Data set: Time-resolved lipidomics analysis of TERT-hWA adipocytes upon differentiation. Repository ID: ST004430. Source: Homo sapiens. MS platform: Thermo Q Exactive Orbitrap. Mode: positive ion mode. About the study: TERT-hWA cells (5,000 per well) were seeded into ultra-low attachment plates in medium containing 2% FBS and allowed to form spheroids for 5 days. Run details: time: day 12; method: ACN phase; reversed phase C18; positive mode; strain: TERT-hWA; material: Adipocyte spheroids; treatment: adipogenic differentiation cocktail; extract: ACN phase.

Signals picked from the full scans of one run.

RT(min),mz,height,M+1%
12.01,283.1905,4.1e4,-
12.01,375.0670,3.9e4,-
12.01,787.8415,3.8e4,-
12.01,273.1390,3.7e4,-
12.01,281.1364,3.6e4,-
12.06,750.5376,9.0e4,-
12.06,800.6169,6.2e4,-
12.06,409.2341,5.2e4,-
12.06,536.8036,3.7e4,-
12.06,635.8803,3.4e4,-
12.10,770.6067,1.7e5,-
12.10,615.4969,1.7e5,41
12.10,610.5420,1.2e5,-
12.10,276.1809,4.1e4,-
12.10,582.8635,3.6e4,-
12.15,562.8184,6.3e4,-
12.15,420.2601,4.6e4,-
12.15,332.9997,3.9e4,-
12.15,327.3819,3.6e4,-
12.15,495.8344,3.3e4,-
12.15,373.0700,3.3e4,-
12.19,584.5261,2.0e5,-
12.19,778.5755,7.1e4,-
12.19,774.5448,6.6e4,-
12.19,766.5754,5.8e4,-
12.19,474.4891,5.7e4,-
12.24,746.5087,1.7e5,42
12.24,771.6099,7.5e4,-
12.24,563.4661,7.4e4,-
12.24,814.4964,6.8e4,-
12.24,271.2272,4.0e4,-
12.28,679.4321,2.0e5,45
12.28,724.4905,1.3e5,-
12.28,717.3879,7.5e4,-
12.32,641.5128,1.1e5,-
12.32,636.5577,9.4e4,-
12.32,794.6065,4.2e4,-
12.37,772.6221,1.6e5,43
12.37,297.1687,3.8e4,-
12.37,302.2331,3.7e4,-
12.41,630.8057,5.1e4,-
12.46,322.2227,6.2e4,-
12.46,796.5856,5.1e4,-
12.50,258.2069,4.7e4,-
12.50,468.8159,4.4e4,-
12.50,366.2645,3.8e4,-
12.50,838.6337,3.7e4,-
12.55,768.5888,4.8e4,-
12.60,770.5700,1.1e5,50
12.60,772.5843,5.9e4,-
12.60,820.7792,4.0e4,-
12.60,257.1000,3.6e4,-
12.64,785.6543,1.8e5,52
12.64,444.2875,3.3e4,-
12.69,652.5525,8.0e4,-
12.69,657.5085,7.0e4,-
12.69,390.2493,3.9e4,-
12.69,343.1734,3.9e4,-
12.69,273.1390,3.7e4,-
12.69,336.2385,3.4e4,-
12.73,814.6332,2.0e5,52
12.73,572.8478,7.5e4,-
12.73,541.4515,3.8e4,-
12.78,720.5911,1.3e5,43
12.78,626.5371,4.8e4,-
12.78,300.2538,4.2e4,-
12.78,283.1156,4.1e4,-
12.78,271.1898,4.1e4,-
12.78,297.1687,3.8e4,-
12.78,277.1422,3.5e4,-
12.78,383.1691,3.4e4,-
12.82,610.5412,1.1e5,-
12.82,754.5770,7.4e4,57
12.82,777.8131,4.3e4,-
12.82,409.2343,3.4e4,-
12.87,325.1997,4.3e4,-
12.87,631.4925,4.2e4,-
12.91,768.5526,6.3e4,-
12.91,448.3507,4.3e4,-
12.91,375.0671,3.8e4,-
12.91,397.1841,3.4e4,-
12.95,297.1314,4.1e4,-
13.00,810.5996,1.3e5,50
13.00,488.5044,6.8e4,-
13.04,886.7696,4.7e4,-
13.04,698.7923,4.2e4,-
13.09,431.2388,4.5e4,-
13.09,327.3818,4.3e4,-
13.09,399.2506,4.2e4,-
13.09,738.6499,3.8e4,-
13.14,419.3525,1.2e5,-
13.14,759.6390,9.2e4,55
13.14,943.7365,8.9e4,69
13.14,590.5535,7.8e4,-
13.14,468.8908,4.3e4,-
13.14,400.8281,4.2e4,-
13.14,322.2956,3.7e4,-
13.14,601.4721,3.6e4,-
13.18,494.8303,6.7e4,-
13.18,294.2642,3.8e4,-
13.22,786.2540,1.0e5,-
13.22,763.6042,6.4e4,-
13.22,492.4419,4.6e4,-
13.22,415.1861,4.6e4,-
13.22,381.3411,4.4e4,-
13.22,335.1749,4.2e4,-
13.22,326.2689,4.0e4,-
13.27,754.5760,1.2e5,-
13.27,456.2305,5.3e4,-
13.27,776.8062,4.4e4,-
13.27,470.2466,4.0e4,-
13.27,479.3946,3.9e4,-
13.32,272.2224,5.4e4,-
13.32,271.2271,4.2e4,-
13.36,756.5904,7.3e4,-
13.36,536.8788,4.9e4,-
13.40,799.6700,9.5e4,-
13.40,488.9560,3.9e4,-
13.45,276.1194,4.2e4,-
13.45,296.2436,3.9e4,-
13.49,638.5727,1.8e5,51
13.49,596.6098,1.0e5,-
13.49,639.6601,4.9e4,-
13.49,538.8007,3.4e4,-
13.54,652.6724,1.3e5,49
13.54,624.6415,5.1e4,-
13.54,800.6732,4.8e4,-
13.54,845.8007,4.4e4,-
13.54,312.2529,3.9e4,-
13.54,342.3006,3.7e4,-
13.58,708.8206,5.5e4,-
13.58,468.8155,4.0e4,-
13.58,273.1390,4.0e4,-
13.58,300.2537,3.9e4,-
13.58,536.8035,3.8e4,-
13.58,319.2847,3.5e4,-
13.58,563.8221,3.3e4,-
13.63,612.5572,1.3e5,-
13.67,752.5579,6.4e4,-
13.72,1032.7741,4.1e4,-
13.76,591.4967,1.1e5,-
13.76,427.8472,3.9e4,-
13.76,480.1583,3.8e4,-
13.81,407.2817,4.5e4,-
13.81,326.2542,4.3e4,-
13.85,726.2869,1.9e5,73
13.85,383.1689,3.6e4,-
13.90,257.0998,4.9e4,-
13.90,320.2434,4.3e4,-
13.90,293.1363,3.9e4,-
13.90,381.3413,3.4e4,-
13.94,640.8347,5.8e4,-
13.94,427.2462,4.3e4,-
13.99,470.2465,3.8e4,-
14.03,350.2178,5.0e4,-
14.07,832.6650,9.3e4,-
14.07,810.6829,9.3e4,-
14.07,792.6718,6.3e4,-
14.07,335.1748,4.8e4,-
14.12,797.6274,8.5e4,58
14.12,820.7793,4.4e4,-
14.12,346.0320,3.6e4,-
14.16,659.5235,1.7e5,42
14.16,835.6677,1.2e5,45
14.21,420.2602,4.0e4,-
14.21,352.9838,3.7e4,-
14.21,300.2538,3.7e4,-
14.25,406.3295,4.5e4,-
14.25,582.8635,3.9e4,-
14.30,328.2484,4.1e4,-
14.38,276.8788,4.1e4,-
14.43,702.4133,4.6e4,-
14.43,309.2838,3.9e4,-
14.43,353.1938,3.5e4,-
14.43,384.3477,3.5e4,-
14.47,536.8789,4.9e4,-
14.47,310.2010,3.7e4,-
14.47,330.2642,3.6e4,-
14.47,604.7907,3.3e4,-
14.52,635.8800,4.5e4,-
14.52,286.2744,3.8e4,-
14.56,765.5784,4.3e4,-
14.56,563.8223,3.5e4,-
14.65,344.0350,3.8e4,-
14.65,278.1316,3.6e4,-
14.74,326.2542,3.8e4,-
14.78,397.1839,4.4e4,-
14.78,255.1211,4.3e4,-
14.78,381.3413,4.1e4,-
14.78,439.8724,3.4e4,-
14.83,320.2435,4.3e4,-
14.83,420.9686,4.2e4,-
14.83,295.9427,3.4e4,-
14.87,470.8126,4.2e4,-
14.87,293.1363,4.2e4,-
14.87,279.1803,4.0e4,-
14.87,338.2690,3.6e4,-
14.92,375.2144,3.9e4,-
14.96,462.1472,4.0e4,-
14.96,845.7996,4.0e4,-
14.96,606.7874,3.6e4,-
15.01,800.3062,9.7e4,65
15.01,341.1945,4.2e4,-
15.05,694.7196,7.4e4,-
15.05,645.5436,7.3e4,-
15.05,665.4615,3.7e4,-
15.09,640.5886,4.9e4,-
15.09,346.0322,4.3e4,-
15.09,470.2464,3.8e4,-
15.14,276.1194,3.7e4,-
15.14,311.2208,3.7e4,-
15.14,373.1395,3.5e4,-
15.18,619.5283,8.6e4,-
15.18,276.8788,3.9e4,-
15.18,601.4723,3.9e4,-
15.23,268.1547,6.2e4,-
15.23,296.2436,4.8e4,-
15.23,479.3943,4.4e4,-
15.23,538.8004,3.5e4,-
15.27,582.8634,3.9e4,-
15.27,776.8059,3.9e4,-
15.32,539.5430,3.5e4,-
15.36,625.8499,3.6e4,-
15.41,613.1842,5.0e4,-
15.41,337.1626,3.7e4,-
15.45,1032.7741,4.8e4,-
15.45,845.8007,4.5e4,-
15.45,406.2441,3.7e4,-
15.45,272.9418,3.3e4,-
15.50,801.6861,7.5e4,-
15.50,336.2384,3.5e4,-
15.54,359.2544,4.1e4,-
15.54,765.5789,4.1e4,-
15.59,328.2486,4.3e4,-
15.59,383.1689,4.2e4,-
15.63,285.2428,3.2e4,-
15.68,350.2178,4.0e4,-
15.68,283.1755,3.7e4,-
15.72,312.2527,4.4e4,-
15.72,322.2955,4.3e4,-
15.72,295.9428,4.1e4,-
15.72,379.2531,3.9e4,-
15.76,834.6809,9.2e4,-
15.76,812.6993,7.7e4,-
15.76,427.2462,5.2e4,-
15.76,462.1475,4.7e4,-
15.76,389.3465,4.1e4,-
15.81,665.4618,3.5e4,-
15.85,409.2723,5.2e4,-
15.85,346.0322,4.6e4,-
15.85,286.2745,4.1e4,-
15.85,384.3477,4.0e4,-
15.85,630.8056,3.4e4,-
15.90,326.2543,4.1e4,-
15.90,672.5267,4.1e4,-
15.90,321.2057,3.6e4,-
15.94,402.8250,3.7e4,-
15.94,606.7880,3.7e4,-
15.99,265.1051,3.7e4,-
16.03,278.1316,4.0e4,-
16.03,761.5894,3.9e4,-
16.03,708.8205,3.2e4,-
16.08,350.2179,5.0e4,-
16.08,351.1784,4.3e4,-
16.08,480.1585,4.1e4,-
16.08,837.6836,3.7e4,-
16.08,378.3218,3.3e4,-
16.17,470.2466,4.4e4,-
16.17,439.8726,4.2e4,-
16.17,375.2144,4.1e4,-
16.17,628.1937,3.4e4,-
16.21,420.2604,3.8e4,-
16.30,495.8345,4.6e4,-
16.30,277.1780,3.9e4,-
16.30,274.1888,3.8e4,-
16.39,845.8007,4.9e4,-
16.39,402.8250,4.4e4,-
16.39,351.1783,3.3e4,-
16.43,283.9734,3.5e4,-
16.48,393.2880,5.3e4,-
16.48,693.8372,3.6e4,-
16.52,300.1810,5.0e4,-
16.52,300.1139,4.2e4,-
16.52,353.1575,3.8e4,-
16.52,390.2493,3.6e4,-
16.57,647.5599,7.9e4,-
16.57,278.1318,4.4e4,-
16.61,337.1626,3.9e4,-
16.61,276.1195,3.8e4,-
16.61,348.2024,3.6e4,-
16.66,462.1472,4.3e4,-
16.66,538.1646,4.1e4,-
16.66,613.1844,3.5e4,-
16.70,285.1694,3.4e4,-
16.70,279.1803,3.4e4,-
16.74,295.9428,4.0e4,-
16.74,379.2532,3.7e4,-
16.79,820.7793,5.1e4,-
16.79,316.1755,4.6e4,-
16.79,431.2387,4.3e4,-
16.79,322.2956,3.7e4,-
16.84,385.2928,3.8e4,-
16.84,330.2641,3.7e4,-
16.92,920.3129,1.0e5,-
16.92,378.3582,4.2e4,-
16.92,628.1944,3.8e4,-
16.92,294.2643,3.8e4,-
16.97,359.2408,1.9e5,-
16.97,921.3137,9.9e4,-
16.97,311.2206,4.3e4,-
17.01,737.5742,6.2e4,-
17.01,341.2669,3.6e4,-
17.06,310.2008,5.3e4,-
17.06,456.2305,5.2e4,-
17.06,399.2502,4.9e4,-
17.06,888.7671,4.5e4,-
17.10,305.2522,3.9e4,-
17.15,1054.2988,1.3e5,100
17.15,353.1575,4.4e4,-
17.15,273.1391,4.2e4,-
17.15,284.1861,3.9e4,-
17.19,338.2321,4.1e4,-
17.19,765.5787,4.1e4,-
17.24,378.9008,9.4e4,-
17.24,264.9287,9.2e4,-
17.24,830.8085,5.2e4,-
17.24,954.7565,4.6e4,-
17.24,495.8345,4.4e4,-
17.24,538.8005,4.3e4,-
17.24,631.8098,4.0e4,-
17.37,556.9444,3.9e4,-
17.41,803.5445,5.2e4,-
17.41,326.2543,4.8e4,-
17.41,286.2744,4.4e4,-
17.41,278.1317,4.3e4,-
17.46,536.8036,5.1e4,-
17.46,421.8890,4.9e4,-
17.46,368.2922,3.9e4,-
17.50,277.1778,4.5e4,-
17.50,350.2178,4.1e4,-
17.50,628.1938,3.9e4,-
17.55,407.2807,3.8e4,-
17.55,563.8228,3.6e4,-
17.59,489.8768,4.2e4,-
17.59,693.8375,4.1e4,-
17.59,379.2533,3.8e4,-
17.63,381.3414,4.5e4,-
17.63,672.5265,4.1e4,-
17.63,601.4719,3.8e4,-
17.68,357.2040,4.0e4,-
17.72,267.2320,3.8e4,-
17.77,344.0351,4.7e4,-
17.77,613.1841,4.5e4,-
17.81,402.8249,4.3e4,-
17.86,300.2537,4.4e4,-
17.86,298.2460,4.2e4,-
17.86,341.2668,3.8e4,-
17.90,427.8472,4.6e4,-
17.90,439.8725,4.4e4,-
17.90,346.0321,4.2e4,-
17.94,1128.3176,1.1e5,111
17.94,265.1050,4.2e4,-
17.94,337.1625,3.9e4,-
17.94,379.2528,3.6e4,-
17.99,462.1472,4.7e4,-
17.99,368.4256,4.6e4,-
17.99,375.2143,4.5e4,-
17.99,1042.8026,4.1e4,-
17.99,353.1939,3.9e4,-
17.99,913.7887,3.8e4,-
17.99,336.2383,3.6e4,-
17.99,688.5214,3.4e4,-
18.08,327.3819,4.8e4,-
18.08,322.2955,4.5e4,-
18.08,381.3413,4.4e4,-
18.08,285.1692,4.2e4,-
18.08,369.2976,4.0e4,-
18.12,544.8923,4.3e4,-
18.12,334.2953,4.3e4,-
18.12,283.9732,3.6e4,-
18.17,305.2523,4.7e4,-
18.17,672.5264,4.5e4,-
18.17,556.9441,3.9e4,-
18.21,495.8344,4.6e4,-
18.21,318.2280,4.5e4,-
18.21,399.2003,4.5e4,-
18.21,489.8769,4.0e4,-
18.25,273.1390,4.1e4,-
18.30,318.1188,4.3e4,-
18.30,357.2040,3.7e4,-
18.34,823.6797,9.2e4,-
18.34,446.8884,9.2e4,-
18.34,818.7244,8.1e4,-
18.34,315.1499,4.5e4,-
18.39,431.2389,4.9e4,-
18.39,426.8423,4.0e4,-
18.43,462.1473,5.1e4,-
18.43,563.8224,4.9e4,-
18.48,337.1625,5.2e4,-
18.48,348.2023,4.2e4,-
